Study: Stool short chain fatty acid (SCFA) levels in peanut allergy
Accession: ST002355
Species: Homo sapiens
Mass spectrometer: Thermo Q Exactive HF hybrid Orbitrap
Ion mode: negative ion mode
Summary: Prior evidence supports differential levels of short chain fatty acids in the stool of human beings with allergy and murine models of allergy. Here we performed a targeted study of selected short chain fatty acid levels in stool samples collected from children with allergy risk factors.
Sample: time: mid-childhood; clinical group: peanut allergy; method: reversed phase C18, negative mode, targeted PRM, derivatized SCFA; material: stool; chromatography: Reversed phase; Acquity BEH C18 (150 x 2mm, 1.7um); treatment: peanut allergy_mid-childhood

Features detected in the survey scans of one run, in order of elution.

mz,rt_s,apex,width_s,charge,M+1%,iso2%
172.0719,452,2.3e4,11,-,-,-
199.0831,452,2.3e4,4,-,-,-
338.1373,452,2.2e4,8,-,-,-
235.9442,452,2.0e4,2,-,-,-
163.0982,452,1.8e4,2,-,-,-
150.9458,453,2.0e4,4,-,-,-
150.0299,453,1.6e4,2,-,-,-
362.8757,454,2.0e4,17,-,-,-
187.0730,454,4.0e4,15,-,-,-
192.0601,454,2.6e4,30,-,-,-
276.1004,454,1.9e4,4,-,-,-
233.1155,454,1.6e4,2,-,-,-
378.9188,454,1.4e4,2,-,-,-
217.8652,454,1.9e4,2,-,-,-
174.8864,455,2.3e4,5,-,-,-
216.9368,455,1.6e4,2,-,-,-
221.9025,455,1.8e4,4,-,-,-
185.0674,455,1.7e4,2,-,-,-
246.9421,455,1.6e4,2,-,-,-
234.9116,455,1.5e4,2,-,-,-
283.1314,456,2.4e4,4,-,-,-
326.1009,456,2.4e4,8,-,-,-
317.1367,456,2.2e4,3,-,-,-
253.1206,456,2.1e4,2,-,-,-
365.8838,456,2.1e4,2,-,-,-
251.0687,456,2.0e4,2,-,-,-
251.0900,456,1.9e4,3,-,-,-
212.9788,456,1.8e4,7,-,-,-
336.1326,456,1.8e4,1,-,-,-
353.8962,456,1.6e4,3,-,-,-
321.1919,456,1.9e4,8,-,-,-
269.0895,457,2.4e4,17,-,-,-
354.1323,457,2.0e4,5,-,-,-
317.1006,457,2.4e4,4,-,-,-
281.0795,457,1.7e4,3,-,-,-
295.0950,457,3.0e4,17,-,-,-
251.1149,457,2.4e4,17,-,-,-
278.1259,457,2.3e4,4,-,-,-
290.1260,457,2.3e4,6,-,-,-
256.1204,457,2.3e4,6,-,-,-
151.0252,457,2.3e4,16,-,-,-
187.0386,457,2.2e4,9,-,-,-
180.0883,457,2.2e4,6,-,-,-
235.9443,457,2.0e4,3,-,-,-
277.0943,457,1.9e4,3,-,-,-
291.0849,457,1.9e4,2,-,-,-
241.1206,457,2.3e4,10,-,-,-
191.0761,457,1.9e4,4,-,-,-
162.8925,457,1.9e4,5,-,-,-
322.1060,458,3.1e4,8,-,-,-
313.1056,458,3.1e4,12,-,-,-
261.0740,458,2.7e4,2,-,-,-
296.0902,458,2.4e4,30,-,-,-
296.1001,458,2.1e4,2,-,-,-
156.0307,458,2.1e4,3,-,-,-
174.0302,458,3.7e4,7,-,-,-
194.0759,458,3.1e4,16,-,-,-
271.1315,458,2.6e4,13,-,-,-
265.1057,458,2.6e4,36,-,-,-
197.0756,458,2.5e4,10,-,-,-
320.1266,458,2.1e4,4,-,-,-
333.1319,458,2.1e4,5,-,-,-
217.1091,458,2.0e4,9,-,-,-
178.0251,458,2.9e4,9,-,-,-
309.1108,458,2.5e4,4,-,-,-
293.1268,458,2.5e4,3,-,-,-
233.0870,458,2.3e4,3,-,-,-
205.1090,458,2.3e4,11,-,-,-
255.1100,458,2.2e4,5,-,-,-
202.1093,458,2.2e4,6,-,-,-
210.0629,458,2.2e4,2,-,-,-
300.1103,458,2.2e4,2,-,-,-
177.0663,458,2.2e4,8,-,-,-
233.1154,458,1.9e4,2,-,-,-
272.0793,458,3.4e4,16,-,-,-
282.0998,458,2.0e4,2,-,-,-
304.1053,459,2.6e4,13,-,-,-
272.1267,459,2.5e4,2,-,-,-
241.0498,459,2.4e4,3,-,-,-
156.0769,459,2.4e4,16,-,-,-
317.1367,459,2.2e4,4,-,-,-
302.1371,459,1.9e4,3,-,-,-
202.0827,459,1.9e4,3,-,-,-
378.9187,459,1.9e4,2,-,-,-
237.9301,459,1.9e4,2,-,-,-
199.8044,460,3.4e4,8,-,-,-
209.8333,460,2.8e4,3,-,-,-
188.9325,460,2.2e4,11,-,-,-
160.8411,460,1.9e4,2,-,-,-
257.8191,460,1.8e4,1,-,-,-
246.8863,460,1.6e4,1,-,-,-
326.9035,460,1.5e4,1,-,-,-
236.9293,460,3.9e4,16,-,-,-
163.0252,461,2.3e4,3,-,-,-
241.0499,461,2.5e4,3,-,-,-
154.0401,461,2.4e4,7,-,-,-
254.0685,461,2.1e4,4,-,-,-
346.1270,461,2.1e4,4,-,-,-
367.1274,461,2.0e4,3,-,-,-
276.0740,461,2.0e4,5,-,-,-
272.1267,461,2.0e4,5,-,-,-
336.1217,461,1.9e4,6,-,-,-
278.1259,461,1.9e4,2,-,-,-
279.0849,461,1.6e4,4,-,-,-
290.1009,461,1.6e4,1,-,-,-
161.0559,461,2.5e4,29,-,-,-
362.8758,461,1.8e4,9,-,-,-
369.1431,461,2.3e4,3,-,-,-
327.1213,461,2.3e4,8,-,-,-
191.9457,461,2.2e4,7,-,-,-
291.0849,461,2.1e4,3,-,-,-
202.0826,461,1.9e4,2,-,-,-
227.0573,461,1.9e4,2,-,-,-
296.1001,461,1.8e4,4,-,-,-
311.1376,461,1.7e4,2,-,-,-
187.0730,462,4.0e4,3,-,-,-
311.1264,462,2.8e4,3,-,-,-
188.0673,462,2.3e4,8,-,-,-
283.1313,462,2.1e4,2,-,-,-
358.1272,462,2.1e4,1,-,-,-
231.0632,462,1.9e4,4,-,-,-
293.1269,462,1.9e4,2,-,-,-
332.1115,462,1.6e4,2,-,-,-
240.0738,462,2.0e4,6,-,-,-
338.1374,462,2.2e4,7,-,-,-
208.9340,462,2.1e4,5,-,-,-
261.0740,462,1.9e4,2,-,-,-
182.0928,463,1.9e4,2,-,-,-
352.8537,463,1.6e4,3,-,-,-
209.8333,464,3.3e4,3,-,-,-
232.9348,464,2.1e4,4,-,-,-
163.9073,464,1.5e4,4,-,-,-
326.9036,464,1.6e4,5,-,-,-
196.8846,465,2.2e4,8,-,-,-
246.8863,465,1.6e4,3,-,-,-
170.9435,465,2.5e4,10,-,-,-
276.9916,465,2.5e4,22,-,-,-
208.9336,465,1.9e4,2,-,-,-
265.9106,465,1.6e4,3,-,-,-
179.9355,465,2.2e4,4,-,-,-
171.1018,465,2.1e4,3,-,-,-
167.0203,465,2.1e4,6,-,-,-
236.9263,466,2.0e4,11,-,-,-
288.9366,466,1.9e4,8,-,-,-
176.9596,466,1.8e4,7,-,-,-
171.0402,466,3.0e4,12,-,-,-
153.0490,466,2.7e4,5,-,-,-
175.0982,466,2.5e4,2,-,-,-
177.0663,466,2.5e4,2,-,-,-
188.0673,466,2.2e4,5,-,-,-
174.0302,466,3.7e4,4,-,-,-
265.1057,466,3.2e4,14,-,-,-
251.1150,466,3.2e4,4,-,-,-
245.0681,466,3.1e4,12,-,-,-
232.1202,466,3.0e4,22,-,-,-
228.0523,466,2.9e4,15,-,-,-
256.1204,466,2.8e4,5,-,-,-
326.1009,466,2.8e4,3,-,-,-
311.1265,466,2.8e4,2,-,-,-
156.0769,466,2.5e4,5,-,-,-
283.1314,466,2.4e4,4,-,-,-
215.0338,466,2.3e4,5,-,-,-
281.0795,466,2.3e4,3,-,-,-
276.1005,466,2.3e4,9,-,-,-
291.1112,466,2.2e4,4,-,-,-
266.0794,466,2.2e4,8,-,-,-
226.0499,466,2.2e4,3,-,-,-
338.1374,466,2.1e4,3,-,-,-
154.9415,466,2.9e4,44,-,-,-
178.0503,466,2.7e4,12,-,-,-
294.9534,466,2.5e4,11,-,-,-
186.0436,466,2.2e4,11,-,-,-
187.0386,466,2.1e4,4,-,-,-
321.1318,466,2.1e4,1,-,-,-
290.1010,466,2.0e4,5,-,-,-
244.9853,466,1.8e4,4,-,-,-
251.9952,466,1.7e4,5,-,-,-
208.9341,467,2.2e4,2,-,-,-
186.9288,467,2.1e4,6,-,-,-
212.9826,467,2.8e4,32,-,-,-
199.8044,467,3.3e4,3,-,-,-
304.9139,467,2.4e4,11,-,-,-
232.9316,467,2.2e4,8,-,-,-
150.9459,467,1.8e4,2,-,-,-
232.9348,468,1.8e4,3,-,-,-
263.0788,468,2.9e4,22,-,-,-
215.0765,468,2.7e4,6,-,-,-
171.0402,468,2.6e4,4,-,-,-
332.1115,468,2.3e4,1,-,-,-
235.9443,468,1.8e4,2,-,-,-
277.0945,469,2.3e4,3,-,-,-
174.0495,469,3.6e4,2,-,-,-
278.1260,469,3.3e4,5,-,-,-
355.1276,469,3.2e4,25,-,-,-
369.1431,469,3.0e4,14,-,-,-
259.0839,469,2.9e4,12,-,-,-
240.0738,469,2.9e4,8,-,-,-
269.0896,469,2.9e4,1,-,-,-
251.0687,469,2.8e4,2,-,-,-
159.0556,469,2.7e4,5,-,-,-
216.0775,469,2.7e4,5,-,-,-
300.1104,469,2.6e4,4,-,-,-
310.1163,469,2.5e4,5,-,-,-
180.0884,469,2.5e4,3,-,-,-
197.0755,469,2.5e4,2,-,-,-
341.1480,469,2.4e4,3,-,-,-
282.0999,469,2.4e4,2,-,-,-
167.0355,469,2.2e4,1,-,-,-
302.1372,469,2.1e4,2,-,-,-
291.1111,470,2.4e4,4,-,-,-
322.1165,470,2.2e4,5,-,-,-
206.0759,470,3.0e4,28,-,-,-
194.0759,470,2.9e4,10,-,-,-
228.0523,471,3.7e4,11,-,-,-
296.0902,471,3.1e4,7,-,-,-
336.1218,471,2.9e4,7,-,-,-
156.0769,471,2.7e4,16,-,-,-
153.0490,471,2.7e4,12,-,-,-
367.1275,471,2.7e4,3,-,-,-
281.0795,471,2.7e4,4,-,-,-
284.1155,471,2.5e4,2,-,-,-
276.0741,471,2.4e4,4,-,-,-
202.0819,471,2.2e4,4,-,-,-
156.0307,471,2.2e4,4,-,-,-
333.1319,471,2.0e4,2,-,-,-
174.0300,471,3.9e4,2,-,-,-
309.1109,471,3.2e4,11,-,-,-
317.1368,471,2.6e4,6,-,-,-
198.0415,471,2.6e4,10,-,-,-
308.1001,471,2.5e4,5,-,-,-
231.0630,471,2.3e4,4,-,-,-
215.0767,471,2.0e4,3,-,-,-
233.0870,472,2.4e4,16,-,-,-
317.1005,472,3.4e4,19,-,-,-
163.0254,472,3.1e4,5,-,-,-
150.0299,472,3.0e4,3,-,-,-
260.0902,472,2.9e4,19,-,-,-
346.1270,472,2.9e4,5,-,-,-
249.0631,472,2.8e4,4,-,-,-
336.1326,472,2.7e4,2,-,-,-
291.0849,472,2.7e4,8,-,-,-
182.0928,472,2.5e4,9,-,-,-
279.0848,472,2.4e4,7,-,-,-
281.0894,472,2.2e4,2,-,-,-
290.1009,472,2.8e4,5,-,-,-
311.1377,472,2.5e4,9,-,-,-
197.9226,472,2.5e4,12,-,-,-
174.0246,472,2.3e4,25,-,-,-
187.0386,472,2.3e4,1,-,-,-
174.0495,472,2.3e4,4,-,-,-
310.1163,473,2.7e4,4,-,-,-
171.1019,473,2.5e4,18,-,-,-
293.1159,473,2.3e4,3,-,-,-
293.1270,473,2.1e4,3,-,-,-
310.1424,473,2.1e4,3,-,-,-
240.9108,473,2.0e4,3,-,-,-
245.0681,474,3.4e4,20,-,-,-
182.9880,474,2.8e4,48,-,-,-
278.1259,474,2.7e4,18,-,-,-
215.0338,474,2.2e4,8,-,-,-
304.9139,474,2.1e4,9,-,-,-
167.0202,474,1.9e4,3,-,-,-
236.9293,474,4.0e4,13,-,-,-
174.0300,474,3.1e4,3,-,-,-
225.0549,474,2.7e4,9,-,-,-
241.8824,474,3.0e4,7,-,-,-
170.9435,474,2.2e4,3,-,-,-
299.9192,475,2.1e4,7,-,-,-
186.0436,475,3.4e4,12,-,-,-
233.1154,475,2.6e4,9,-,-,-
185.0577,475,1.9e4,2,-,-,-
174.0298,476,3.0e4,1,-,-,-
318.1321,476,2.7e4,9,-,-,-
151.0252,476,2.3e4,2,-,-,-
215.0768,476,2.2e4,2,-,-,-
365.1482,476,2.2e4,2,-,-,-
354.1323,476,2.8e4,10,-,-,-
255.1101,476,2.7e4,15,-,-,-
191.0762,476,2.6e4,14,-,-,-
170.0352,476,2.3e4,3,-,-,-
322.1166,476,2.0e4,2,-,-,-
300.1104,476,3.3e4,9,-,-,-
174.0300,476,3.2e4,2,-,-,-
199.0833,476,3.0e4,31,-,-,-
241.1206,476,2.4e4,4,-,-,-
284.1154,476,2.4e4,7,-,-,-
367.1276,476,2.2e4,1,-,-,-
167.0203,476,2.1e4,3,-,-,-
363.1327,476,2.0e4,2,-,-,-
238.9315,477,2.6e4,7,-,-,-
265.9258,477,2.5e4,4,-,-,-
225.7955,477,3.5e4,9,-,-,-
189.0606,477,2.7e4,4,-,-,-
185.0676,477,1.9e4,3,-,-,-
253.1207,478,2.7e4,23,-,-,-
175.0982,478,2.3e4,10,-,-,-
311.1012,478,2.2e4,6,-,-,-
196.8846,478,1.9e4,2,-,-,-
171.0402,478,3.5e4,8,-,-,-
261.0741,478,2.9e4,18,-,-,-
310.1425,478,2.5e4,4,-,-,-
331.1163,478,3.9e4,14,-,-,-
304.1053,478,3.4e4,14,-,-,-
322.1163,478,2.7e4,2,-,-,-
236.1151,478,2.6e4,24,-,-,-
326.1010,478,2.5e4,4,-,-,-
310.1165,478,2.4e4,2,-,-,-
174.0495,478,2.3e4,7,-,-,-
365.1481,478,2.2e4,3,-,-,-
170.0352,478,2.0e4,2,-,-,-
152.9245,479,2.5e4,8,-,-,-
216.0775,479,3.3e4,10,-,-,-
241.0730,479,3.0e4,12,-,-,-
320.1266,479,2.8e4,7,-,-,-
318.1321,479,2.6e4,2,-,-,-
336.1328,479,2.6e4,6,-,-,-
291.1112,479,2.6e4,10,-,-,-
187.0386,479,2.5e4,10,-,-,-
175.0506,479,2.0e4,4,-,-,-
208.9335,480,2.1e4,4,-,-,-
236.0940,480,2.3e4,5,-,-,-
371.9011,480,3.0e4,8,-,-,-
170.9435,481,2.7e4,4,-,-,-
167.0202,481,2.2e4,5,-,-,-
182.9879,481,1.8e4,4,-,-,-
260.0902,481,2.6e4,10,-,-,-
215.0764,481,2.5e4,5,-,-,-
228.0991,481,3.9e4,24,-,-,-
161.0559,481,3.4e4,20,-,-,-
259.0838,481,3.4e4,8,-,-,-
167.0355,481,3.3e4,11,-,-,-
215.0338,481,3.1e4,5,-,-,-
251.1150,481,3.1e4,15,-,-,-
292.0955,481,3.1e4,26,-,-,-
333.1221,481,3.0e4,16,-,-,-
151.0252,481,2.7e4,6,-,-,-
305.1268,481,2.7e4,8,-,-,-
230.0787,481,2.7e4,2,-,-,-
346.1270,481,2.7e4,4,-,-,-
341.1481,481,2.6e4,8,-,-,-
317.1368,481,2.6e4,9,-,-,-
281.0794,481,2.6e4,8,-,-,-
177.0663,481,2.5e4,10,-,-,-
156.0307,481,2.4e4,5,-,-,-
308.1003,481,2.3e4,3,-,-,-
294.9535,481,2.2e4,5,-,-,-
188.9325,482,2.3e4,3,-,-,-
201.1127,482,3.9e4,11,-,-,-
266.0796,482,2.2e4,4,-,-,-
197.0755,482,2.3e4,4,-,-,-
167.0930,482,2.1e4,2,-,-,-
326.1009,482,2.1e4,2,-,-,-
231.0630,482,2.0e4,3,-,-,-
178.0503,483,2.0e4,7,-,-,-
233.9845,483,3.2e4,27,-,-,-
203.8685,483,1.6e4,2,-,-,-
225.0550,483,2.6e4,3,-,-,-
299.9192,483,2.1e4,4,-,-,-
241.8824,484,2.7e4,7,-,-,-
170.9435,484,2.7e4,3,-,-,-
240.9107,484,1.9e4,3,-,-,-
241.0731,484,2.5e4,2,-,-,-
329.1370,484,2.2e4,2,-,-,-
163.0253,484,2.9e4,7,-,-,-
191.0761,484,2.2e4,4,-,-,-
182.0928,485,3.4e4,8,-,-,-
227.0573,485,3.0e4,19,-,-,-
318.1321,485,2.9e4,9,-,-,-
369.1431,485,2.7e4,5,-,-,-
326.1010,485,2.7e4,3,-,-,-
282.0998,485,2.7e4,15,-,-,-
266.1050,485,2.5e4,3,-,-,-
236.0940,485,2.4e4,4,-,-,-
345.1319,485,2.3e4,3,-,-,-
175.0507,485,2.2e4,3,-,-,-
170.0352,485,2.1e4,4,-,-,-
152.9245,485,2.3e4,7,-,-,-
311.1011,485,2.1e4,2,-,-,-
188.0673,486,3.2e4,15,-,-,-
293.1159,486,3.1e4,12,-,-,-
284.1153,486,3.0e4,4,-,-,-
299.9192,486,2.2e4,4,-,-,-
263.1151,486,2.0e4,2,-,-,-
187.0984,486,3.1e4,17,-,-,-
290.1010,486,2.1e4,3,-,-,-
304.9140,486,2.2e4,7,-,-,-
153.0489,487,2.7e4,5,-,-,-
231.0631,487,2.7e4,3,-,-,-
300.1103,487,2.5e4,5,-,-,-
189.0605,487,2.3e4,3,-,-,-
366.1433,487,2.2e4,3,-,-,-
170.0716,487,3.2e4,32,-,-,-
272.1267,487,2.5e4,20,-,-,-
255.1100,487,2.2e4,3,-,-,-
171.0402,487,2.1e4,3,-,-,-
294.9534,487,2.1e4,3,-,-,-
163.0252,487,2.7e4,1,-,-,-
178.0503,487,2.0e4,3,-,-,-
333.1319,488,2.9e4,17,-,-,-
346.1271,488,2.6e4,4,-,-,-
